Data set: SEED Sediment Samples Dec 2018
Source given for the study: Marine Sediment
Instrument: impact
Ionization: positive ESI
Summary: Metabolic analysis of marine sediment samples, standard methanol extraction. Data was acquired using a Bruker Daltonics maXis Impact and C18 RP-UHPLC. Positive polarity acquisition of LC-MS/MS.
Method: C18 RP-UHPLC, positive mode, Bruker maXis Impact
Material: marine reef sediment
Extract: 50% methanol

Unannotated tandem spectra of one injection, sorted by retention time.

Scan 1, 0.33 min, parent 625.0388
- 477.990 (4);
- 540.007 (12);
- 558.018 (3);
- 622.029 (100);
- 623.031 (17)

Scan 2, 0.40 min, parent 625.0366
- 477.989 (4);
- 540.006 (12);
- 558.018 (4);
- 622.029 (100);
- 623.032 (18)

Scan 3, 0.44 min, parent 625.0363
- 477.989 (4);
- 540.006 (11);
- 558.017 (4);
- 622.029 (100);
- 623.032 (17)

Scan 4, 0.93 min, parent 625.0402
- 477.990 (4);
- 540.007 (12);
- 558.018 (4);
- 622.029 (100);
- 623.032 (18)

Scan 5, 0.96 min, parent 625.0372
- 477.990 (4);
- 540.006 (11);
- 558.016 (4);
- 622.029 (100);
- 623.033 (18)

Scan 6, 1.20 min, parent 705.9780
- 602.030 (18);
- 622.014 (5);
- 644.011 (100);
- 645.010 (13);
- 705.983 (29)

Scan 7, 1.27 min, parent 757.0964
- 136.075 (16);
- 644.011 (100);
- 645.009 (16)

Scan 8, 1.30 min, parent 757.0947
- 136.073 (14);
- 644.011 (100);
- 645.014 (11)

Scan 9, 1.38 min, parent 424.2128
- 84.960 (3);
- 170.048 (9);
- 188.057 (5);
- 198.043 (87);
- 199.048 (9);
- 216.054 (100);
- 217.057 (10);
- 218.055 (3);
- 234.065 (45);
- 235.066 (3);
- 265.123 (17);
- 283.132 (13);
- 301.147 (10);
- 311.128 (61);
- 312.132 (10);
- 329.141 (19);
- 330.147 (3)

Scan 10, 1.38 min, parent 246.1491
- 96.080 (4);
- 114.091 (5);
- 136.073 (100);
- 142.071 (14);
- 151.077 (27);
- 152.038 (3);
- 160.081 (24);
- 170.049 (19);
- 188.057 (7);
- 199.116 (5)

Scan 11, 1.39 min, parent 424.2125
- 84.962 (5);
- 152.040 (4);
- 170.051 (9);
- 188.060 (5);
- 198.044 (54);
- 199.047 (6);
- 216.054 (100);
- 217.059 (10);
- 234.066 (31);
- 235.069 (4);
- 265.123 (11);
- 266.125 (5);
- 283.132 (10);
- 301.142 (17);
- 311.128 (37);
- 312.131 (7);
- 329.138 (16)

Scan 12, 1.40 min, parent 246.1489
- 114.092 (6);
- 133.064 (6);
- 136.074 (100);
- 151.075 (27);
- 154.080 (5);
- 160.080 (22);
- 170.049 (12);
- 188.060 (9)

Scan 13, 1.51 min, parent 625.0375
- 477.990 (4);
- 540.006 (11);
- 558.017 (3);
- 622.029 (100);
- 623.032 (18)

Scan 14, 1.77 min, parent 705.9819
- 80.950 (6);
- 84.961 (5);
- 582.017 (5);
- 602.030 (20);
- 643.890 (7);
- 644.010 (100);
- 645.017 (20);
- 685.968 (5);
- 703.987 (6);
- 705.982 (44)

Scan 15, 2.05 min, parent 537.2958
- 249.158 (14);
- 250.161 (5);
- 265.118 (11);
- 283.132 (12);
- 283.166 (4);
- 301.142 (24);
- 311.128 (100);
- 312.130 (14);
- 329.137 (63);
- 330.141 (7);
- 491.290 (16);
- 492.290 (5)

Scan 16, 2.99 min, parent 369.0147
- 89.060 (100);
- 133.087 (62);
- 177.112 (12);
- 249.470 (4);
- 270.474 (5);
- 297.488 (7);
- 307.494 (4);
- 308.490 (4)

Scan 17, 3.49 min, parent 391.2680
- 297.485 (5);
- 328.495 (6);
- 391.269 (100)

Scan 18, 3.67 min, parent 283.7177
- 96.082 (11);
- 113.108 (7);
- 114.092 (100);
- 115.095 (6);
- 209.165 (16);
- 210.168 (3);
- 226.190 (4);
- 227.175 (8);
- 228.159 (5)

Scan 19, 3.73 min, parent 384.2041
- 89.060 (8);
- 133.086 (17);
- 381.693 (11);
- 384.203 (100)

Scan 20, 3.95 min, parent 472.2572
- 89.062 (7);
- 177.115 (6);
- 469.250 (6);
- 472.256 (100)

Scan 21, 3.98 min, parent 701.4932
- 701.493 (100)

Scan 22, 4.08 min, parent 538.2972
- 133.088 (6);
- 538.296 (100)

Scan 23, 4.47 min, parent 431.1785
- 124.938 (15);
- 142.948 (1);
- 185.115 (4);
- 287.063 (13);
- 288.066 (1);
- 431.179 (100)

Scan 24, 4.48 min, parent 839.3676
- 431.179 (100);
- 432.183 (18);
- 433.184 (3);
- 839.367 (11)

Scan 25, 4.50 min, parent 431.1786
- 124.938 (17);
- 142.949 (1);
- 185.115 (3);
- 287.063 (14);
- 288.069 (2);
- 431.178 (100)

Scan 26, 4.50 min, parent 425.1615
- 136.929 (5);
- 162.945 (6);
- 171.098 (10);
- 216.978 (4);
- 217.060 (11);
- 281.047 (13);
- 299.056 (19);
- 317.069 (8);
- 325.079 (5);
- 343.081 (5);
- 425.163 (100)

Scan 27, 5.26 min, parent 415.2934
- 140.071 (4);
- 415.293 (100)

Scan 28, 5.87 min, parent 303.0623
- 102.092 (57);
- 106.085 (100);
- 284.298 (80);
- 285.299 (86)

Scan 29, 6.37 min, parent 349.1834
- 73.067 (4);
- 104.973 (18);
- 153.091 (5);
- 171.099 (46);
- 172.104 (4);
- 235.071 (100);
- 236.073 (9);
- 347.202 (11);
- 349.186 (10)

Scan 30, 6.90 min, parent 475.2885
- 200.953 (3);
- 227.199 (18);
- 473.347 (3);
- 475.288 (100)
